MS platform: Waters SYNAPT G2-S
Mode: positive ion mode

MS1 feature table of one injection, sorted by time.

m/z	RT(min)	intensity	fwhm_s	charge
408.247	10.20	3.9e2	7	-
161.047	10.21	6.1e2	3	-
263.053	10.21	5.3e2	1	-
251.022	10.21	4.6e2	2	-
280.128	10.21	4.1e2	2	-
523.314	10.21	7.0e2	8	-
295.121	10.21	5.9e2	9	-
256.675	10.21	4.6e2	2	-
132.013	10.21	4.6e2	3	-
237.051	10.21	7.2e2	17	-
194.972	10.21	5.6e2	4	-
280.113	10.21	4.2e2	3	-
389.203	10.22	3.9e2	2	-
257.692	10.23	4.4e2	2	-
341.745	10.23	4.1e2	2	2
342.207	10.23	4.0e2	4	-
338.161	10.23	6.4e2	4	-
342.754	10.23	5.1e2	7	2
248.677	10.23	4.3e2	6	-
334.166	10.24	6.1e2	5	1
263.051	10.24	4.9e2	7	-
323.691	10.24	4.4e2	8	-
213.091	10.25	6.0e2	6	-
92.999	10.25	6.1e2	19	-
469.294	10.25	4.4e2	6	-
62.990	10.28	5.4e2	8	-
424.239	10.28	4.0e2	9	-
470.327	10.28	6.1e2	9	-
338.163	10.31	5.7e2	4	-
342.211	10.31	5.2e2	9	-
364.273	10.31	5.1e2	9	-
333.324	10.31	3.9e2	8	-
342.754	10.32	7.2e2	5	-
257.692	10.32	6.4e2	4	-
156.146	10.32	3.9e2	5	-
238.105	10.34	7.0e2	5	-
453.306	10.34	4.7e2	3	-
213.088	10.34	4.4e2	4	-
345.209	10.35	4.6e2	10	-
257.233	10.35	4.2e2	3	-
227.157	10.35	7.2e2	5	-
364.790	10.35	3.9e2	2	-
251.022	10.36	6.2e2	3	-
340.178	10.36	6.1e2	7	-
132.014	10.38	5.7e2	3	-
269.187	10.38	5.4e2	3	-
300.728	10.38	4.0e2	2	-
247.669	10.38	5.0e2	6	-
350.101	10.38	4.9e2	5	-
250.073	10.38	4.6e2	8	-
179.116	10.40	4.2e2	2	-
312.229	10.40	5.3e2	10	-
511.067	10.40	4.8e2	8	-
79.984	10.40	4.1e2	4	-
363.761	10.40	3.9e2	11	-
299.171	10.42	6.3e2	14	-
333.748	10.42	4.5e2	3	-
300.275	10.42	4.3e2	10	-
237.057	10.42	3.8e2	2	-
410.259	10.42	5.7e2	3	-
278.194	10.45	5.6e2	12	-
323.690	10.45	5.2e2	4	-
267.128	10.45	4.8e2	12	-
213.091	10.46	7.3e2	2	-
101.004	10.46	6.3e2	8	-
453.305	10.46	4.5e2	4	-
363.187	10.46	3.9e2	2	-
406.233	10.46	3.8e2	4	-
321.153	10.47	5.1e2	1	-
320.226	10.47	5.0e2	6	-
233.077	10.47	4.6e2	12	-
194.973	10.47	4.5e2	4	-
338.157	10.47	4.4e2	3	-
417.049	10.47	6.0e2	23	-
238.017	10.47	5.3e2	4	-
296.049	10.47	4.3e2	14	-
62.990	10.47	4.2e2	11	-
263.053	10.48	4.5e2	6	-
256.133	10.48	4.3e2	8	-
298.140	10.48	4.2e2	4	-
343.770	10.48	3.8e2	9	-
322.254	10.49	5.3e2	6	-
428.293	10.50	3.9e2	7	-
364.777	10.53	5.8e2	7	-
124.022	10.54	6.7e2	8	-
333.747	10.54	6.2e2	2	-
269.190	10.54	5.8e2	11	-
194.972	10.54	4.6e2	11	-
363.758	10.56	3.9e2	6	-
161.048	10.57	7.4e2	5	-
171.156	10.58	6.2e2	3	-
291.716	10.58	5.9e2	3	-
233.234	10.58	5.4e2	2	-
372.025	10.58	4.2e2	19	-
311.715	10.58	4.2e2	4	-
233.095	10.58	3.8e2	9	-
409.048	10.60	6.0e2	9	-
107.014	10.60	3.8e2	5	-
385.246	10.62	4.3e2	4	-
407.217	10.62	4.0e2	2	-
117.999	10.62	4.0e2	6	-
267.130	10.62	3.8e2	3	-
410.260	10.63	7.6e2	4	-
263.050	10.63	5.9e2	4	-
376.273	10.63	4.8e2	3	-
389.206	10.63	4.5e2	5	-
298.708	10.63	4.1e2	1	-
142.034	10.63	3.8e2	4	-
311.036	10.63	5.5e2	2	-
140.000	10.63	4.8e2	2	-
177.071	10.63	4.0e2	5	-
388.130	10.64	6.3e2	12	-
386.307	10.64	5.1e2	4	-
219.007	10.64	7.7e2	16	-
364.774	10.64	5.6e2	7	-
366.730	10.64	5.5e2	4	-
385.279	10.64	4.4e2	4	-
391.039	10.64	4.2e2	6	-
171.145	10.64	4.1e2	13	-
116.020	10.64	3.9e2	15	-
214.085	10.64	7.8e2	16	-
257.690	10.65	7.6e2	19	-
355.268	10.65	7.4e2	9	-
363.270	10.65	4.5e2	3	-
251.028	10.65	4.1e2	2	-
363.266	10.66	5.1e2	3	-
218.645	10.66	4.3e2	23	-
298.138	10.68	4.8e2	5	-
132.016	10.68	4.4e2	9	-
407.816	10.68	4.2e2	4	-
321.734	10.69	7.7e2	9	-
213.091	10.69	7.0e2	9	-
364.779	10.69	5.4e2	4	-
333.322	10.69	4.4e2	6	-
345.211	10.69	4.0e2	6	-
511.068	10.71	4.5e2	18	-
202.085	10.71	4.1e2	7	-
428.320	10.71	4.1e2	10	-
300.276	10.71	3.9e2	22	-
320.227	10.73	6.8e2	8	-
311.034	10.76	4.4e2	10	-
301.234	10.76	4.0e2	9	-
280.112	10.77	5.4e2	6	-
313.234	10.77	4.2e2	11	-
270.698	10.77	4.0e2	12	-
86.059	10.77	3.9e2	6	-
431.167	10.77	3.8e2	2	-
257.122	10.79	4.9e2	6	-
233.095	10.80	4.2e2	7	-
187.628	10.80	5.8e2	7	-
450.353	10.82	4.3e2	7	-
334.249	10.83	5.4e2	20	-
388.250	10.83	4.4e2	6	-
213.089	10.85	4.9e2	18	-
282.143	10.85	3.9e2	8	-
249.180	10.86	3.9e2	8	-
356.275	10.90	5.3e2	8	2
256.131	10.91	7.2e2	22	-
216.211	10.91	5.3e2	11	-
247.669	10.91	4.3e2	14	-
340.177	10.91	7.3e2	31	-
295.121	10.91	6.7e2	15	-
431.288	10.91	6.3e2	9	-
313.025	10.91	5.1e2	2	-
227.659	10.91	4.2e2	3	-
445.069	10.91	3.9e2	5	-
290.709	10.92	7.8e2	22	-
424.241	10.92	5.9e2	8	-
236.172	10.92	5.5e2	20	-
341.746	10.92	4.8e2	18	-
377.206	10.92	4.6e2	13	-
320.721	10.92	4.4e2	6	-
428.060	10.92	4.3e2	20	-
233.076	10.92	3.9e2	20	-
312.230	10.92	7.6e2	37	-
384.787	10.92	6.9e2	10	-
377.289	10.92	4.8e2	11	-
257.237	10.92	4.5e2	8	-
408.247	10.92	4.4e2	12	-
398.809	10.92	3.8e2	15	-
343.210	10.93	4.0e2	7	-
343.253	10.94	5.6e2	11	2
406.231	10.94	5.0e2	10	-
406.306	10.94	4.8e2	18	-
131.049	10.94	4.8e2	7	-
512.338	10.94	3.8e2	5	-
173.171	10.98	6.9e2	7	-
362.357	10.98	5.8e2	20	-
314.918	10.98	4.8e2	6	-
270.696	10.99	4.4e2	12	-
196.140	11.03	4.5e2	17	-
249.176	11.03	3.8e2	10	-
301.230	11.05	7.6e2	5	-
289.282	11.05	4.5e2	10	-
236.174	11.05	4.1e2	6	-
262.049	11.05	4.0e2	9	-
319.316	11.06	7.7e2	28	-
205.637	11.08	6.2e2	4	-
386.290	11.08	5.5e2	6	-
237.048	11.08	4.9e2	5	-
